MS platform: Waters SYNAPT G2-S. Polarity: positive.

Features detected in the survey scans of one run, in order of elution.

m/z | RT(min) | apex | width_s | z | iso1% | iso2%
474.130 | 7.70 | 8.6e2 | 52 | - | - | -
260.090 | 7.70 | 6.4e2 | 28 | - | - | -
250.104 | 7.70 | 4.1e2 | 15 | - | - | -
167.068 | 7.71 | 5.5e2 | 56 | - | - | -
225.092 | 7.71 | 5.4e2 | 11 | - | - | -
415.030 | 7.71 | 5.3e2 | 34 | - | - | -
418.221 | 7.71 | 4.9e2 | 13 | - | - | -
429.198 | 7.71 | 4.7e2 | 13 | - | - | -
338.138 | 7.71 | 3.9e2 | 5 | - | - | -
387.090 | 7.73 | 1.1e3 | 13 | - | - | -
658.500 | 7.73 | 5.6e2 | 36 | - | - | -
204.099 | 7.73 | 5.1e2 | 32 | - | - | -
285.214 | 7.73 | 4.8e2 | 18 | - | - | -
381.164 | 7.73 | 4.5e2 | 23 | - | - | -
203.070 | 7.73 | 4.4e2 | 29 | - | - | -
389.108 | 7.75 | 1.1e3 | 14 | - | - | -
237.070 | 7.75 | 8.4e2 | 12 | - | - | -
351.109 | 7.75 | 8.3e2 | 123 | - | - | -
407.330 | 7.75 | 8.0e2 | 135 | - | - | -
347.108 | 7.75 | 7.1e2 | 10 | - | - | -
314.137 | 7.75 | 6.0e2 | 56 | - | - | -
308.108 | 7.76 | 6.7e2 | 31 | - | - | -
557.219 | 7.76 | 6.6e2 | 35 | - | - | -
126.076 | 7.76 | 5.3e2 | 40 | - | - | -
384.214 | 7.76 | 5.0e2 | 34 | - | - | -
436.229 | 7.76 | 4.6e2 | 21 | - | - | -
160.899 | 7.76 | 4.3e2 | 9 | - | - | -
665.572 | 7.78 | 6.5e2 | 74 | - | - | -
432.102 | 7.78 | 6.1e2 | 40 | - | - | -
405.205 | 7.78 | 5.9e2 | 20 | - | - | -
205.050 | 7.78 | 5.8e2 | 109 | - | - | -
215.070 | 7.78 | 5.6e2 | 107 | - | - | -
455.158 | 7.78 | 5.6e2 | 14 | - | - | -
299.107 | 7.78 | 4.4e2 | 12 | - | - | -
380.169 | 7.78 | 4.1e2 | 7 | - | - | -
325.103 | 7.78 | 4.1e2 | 10 | - | - | -
139.073 | 7.78 | 4.0e2 | 29 | - | - | -
347.125 | 7.80 | 8.1e2 | 8 | - | - | -
161.024 | 7.80 | 6.3e2 | 110 | - | - | -
184.094 | 7.80 | 4.9e2 | 7 | - | - | -
